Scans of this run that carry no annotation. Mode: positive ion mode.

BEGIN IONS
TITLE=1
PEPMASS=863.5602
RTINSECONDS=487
184.0721 56
264.2709 15
520.5079 19
521.5076 10
541.5543 10
601.5168 24
603.5303 100
604.5357 24
605.5479 51
844.6277 11
END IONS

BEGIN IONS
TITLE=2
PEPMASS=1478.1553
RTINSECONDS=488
184.0705 33
720.5939 21
734.5773 18
744.5981 21
746.5946 24
752.5422 24
758.5743 27
760.5875 55
761.5766 18
1478.1562 100
END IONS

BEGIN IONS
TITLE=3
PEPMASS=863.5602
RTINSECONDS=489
95.0855 12
184.0729 53
264.2650 21
520.5059 12
540.5341 9
601.5091 11
603.5334 100
604.5399 37
605.5517 38
606.5535 13
END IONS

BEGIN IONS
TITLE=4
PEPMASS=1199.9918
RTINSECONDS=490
184.0734 92
718.5737 18
720.5803 15
758.5693 77
759.5786 35
760.5856 100
761.5870 80
780.5426 18
782.5630 36
783.5724 19
END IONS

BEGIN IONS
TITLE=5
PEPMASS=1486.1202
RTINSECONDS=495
184.0744 11
734.5651 25
735.5658 10
758.5654 23
759.5683 13
760.5837 100
761.5841 44
762.5943 11
784.5872 15
786.5929 20
END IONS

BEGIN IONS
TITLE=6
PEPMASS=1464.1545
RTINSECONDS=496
184.0750 29
720.5896 14
734.5698 36
735.5746 20
744.5927 20
746.5972 13
758.5698 22
760.5803 100
761.5886 52
762.6001 30
END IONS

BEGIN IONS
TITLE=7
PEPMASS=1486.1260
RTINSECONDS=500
184.0748 18
734.5710 35
735.5732 18
758.5656 27
760.5832 100
761.5887 38
762.5862 10
784.5840 25
785.5931 12
786.5991 32
END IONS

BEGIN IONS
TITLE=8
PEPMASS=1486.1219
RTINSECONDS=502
184.0715 18
734.5706 30
735.5706 19
758.5656 16
760.5847 100
761.5865 51
762.5946 14
784.5817 22
786.5906 17
787.6048 12
END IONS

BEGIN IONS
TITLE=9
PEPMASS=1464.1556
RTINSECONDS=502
720.5865 15
734.5723 29
735.5689 20
744.5825 11
758.5764 14
760.5858 100
761.5872 54
762.5938 21
763.5984 11
1464.1652 21
END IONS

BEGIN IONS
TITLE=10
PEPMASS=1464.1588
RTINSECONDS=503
184.0712 24
734.5714 38
735.5746 21
736.5806 10
744.5941 23
758.5692 10
760.5852 100
761.5855 57
762.5917 30
1464.1765 13
END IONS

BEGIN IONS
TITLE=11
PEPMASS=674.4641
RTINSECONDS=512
184.0721 33
267.1213 61
323.1841 100
324.1937 15
379.2472 12
415.1750 20
433.1842 26
471.2339 30
489.2434 25
527.3021 33
END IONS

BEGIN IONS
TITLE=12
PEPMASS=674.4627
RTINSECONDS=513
184.0746 100
219.1720 19
259.1678 13
267.1212 59
323.1843 65
415.1751 21
433.1813 38
471.2332 30
489.2499 24
527.3041 24
END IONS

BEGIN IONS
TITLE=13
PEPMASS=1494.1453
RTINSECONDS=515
184.0746 40
734.5609 46
744.5834 92
745.5826 37
746.6035 54
760.5760 83
770.6097 63
772.6171 52
1492.1814 53
1494.1488 100
END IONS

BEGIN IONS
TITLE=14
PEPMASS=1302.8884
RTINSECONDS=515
184.0727 33
768.5826 7
769.5994 3
770.6043 50
771.6063 22
772.6201 100
773.6224 39
774.6313 39
775.6428 10
END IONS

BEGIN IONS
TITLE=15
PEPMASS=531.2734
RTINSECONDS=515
119.0844 100
120.0905 15
123.0379 8
131.0828 8
133.0648 11
135.0768 11
138.0537 38
263.1245 16
264.2664 13
403.2282 8
END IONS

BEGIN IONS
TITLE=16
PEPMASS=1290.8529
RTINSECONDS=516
184.0725 26
756.5522 2
758.5698 29
759.5714 12
760.5829 100
761.5887 44
762.5897 15
END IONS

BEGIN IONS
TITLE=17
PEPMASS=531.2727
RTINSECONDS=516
119.0854 100
120.0893 10
133.0640 14
138.0603 10
177.0882 8
215.1589 8
263.1280 10
264.2708 8
292.1393 9
389.2972 10
END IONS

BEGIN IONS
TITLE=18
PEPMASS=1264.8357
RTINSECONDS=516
184.0732 25
732.5438 4
732.5898 4
733.5621 3
734.5662 100
735.5730 34
736.5731 11
760.5930 2
782.5752 3
786.6149 3
END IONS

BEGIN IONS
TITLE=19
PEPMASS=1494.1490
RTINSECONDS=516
184.0728 56
744.5854 81
746.6102 41
760.5795 52
761.5917 31
770.6075 54
772.6127 36
788.6099 27
1492.1687 39
1494.1475 100
END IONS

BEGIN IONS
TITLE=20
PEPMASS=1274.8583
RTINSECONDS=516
184.0734 49
742.5704 3
743.5684 3
744.5876 100
745.5920 47
746.6022 68
747.6074 28
748.6210 9
774.6347 3
784.5865 3
END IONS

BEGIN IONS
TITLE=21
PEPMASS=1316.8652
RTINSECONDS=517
184.0721 28
782.5606 7
783.5775 7
784.5845 66
785.5855 26
786.5991 100
787.6046 40
788.6115 30
789.6187 10
790.6254 4
END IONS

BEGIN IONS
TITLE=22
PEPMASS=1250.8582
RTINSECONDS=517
184.0723 43
717.5984 4
718.5743 86
719.5741 43
720.5895 100
721.5948 39
722.5952 10
760.5906 9
761.5968 5
798.6392 4
END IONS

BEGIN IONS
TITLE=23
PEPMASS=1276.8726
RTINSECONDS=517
184.0727 66
185.0844 5
744.5897 100
745.5898 66
746.6040 93
747.6052 55
748.6099 28
749.6223 8
758.5752 6
760.5880 10
END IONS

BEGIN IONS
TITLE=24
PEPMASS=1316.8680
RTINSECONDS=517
184.0728 22
760.5842 10
782.5692 11
783.5627 9
784.5862 59
785.5894 27
786.6005 100
787.6053 57
788.6171 40
789.6205 14
END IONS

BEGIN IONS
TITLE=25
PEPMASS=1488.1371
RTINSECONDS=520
184.0707 21
734.5687 58
735.5791 39
760.5791 100
761.5865 64
762.5950 20
784.5780 20
786.5913 29
787.6040 20
788.6199 18
END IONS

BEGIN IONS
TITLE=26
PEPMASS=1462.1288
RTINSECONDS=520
184.0744 25
718.5640 17
734.5674 73
735.5676 34
746.6006 11
758.5646 31
759.5747 20
760.5800 100
761.5891 69
762.5827 30
END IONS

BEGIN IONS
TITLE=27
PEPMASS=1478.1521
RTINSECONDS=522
725.5270 33
734.5666 78
735.5775 31
744.5963 39
746.6029 40
747.6095 37
760.5899 43
772.6207 34
774.6339 43
1478.1528 100
END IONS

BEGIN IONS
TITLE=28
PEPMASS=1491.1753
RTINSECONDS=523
734.5712 33
735.5823 23
744.5938 39
746.6024 23
760.5831 100
761.5873 40
762.5898 27
786.5945 44
787.6014 35
788.6133 31
END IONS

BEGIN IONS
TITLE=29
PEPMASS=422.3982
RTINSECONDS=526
102.0893 29
109.1005 16
135.1232 6
189.0031 5
283.2618 95
284.2632 30
340.2816 7
340.3198 100
340.3689 7
341.3394 8
END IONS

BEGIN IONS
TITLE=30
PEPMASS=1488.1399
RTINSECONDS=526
734.5679 57
735.5740 36
760.5849 100
761.5920 52
762.5909 17
784.5942 22
785.5873 14
786.5940 36
787.6068 19
788.6122 18
END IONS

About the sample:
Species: Homo sapiens
Acquired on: maXis
Clinical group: cystic fibrosis
Material: sputum
Extract: ethyl acetate and methanol
Method: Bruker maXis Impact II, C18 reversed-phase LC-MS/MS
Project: Longitudinal CF Sputum Samples
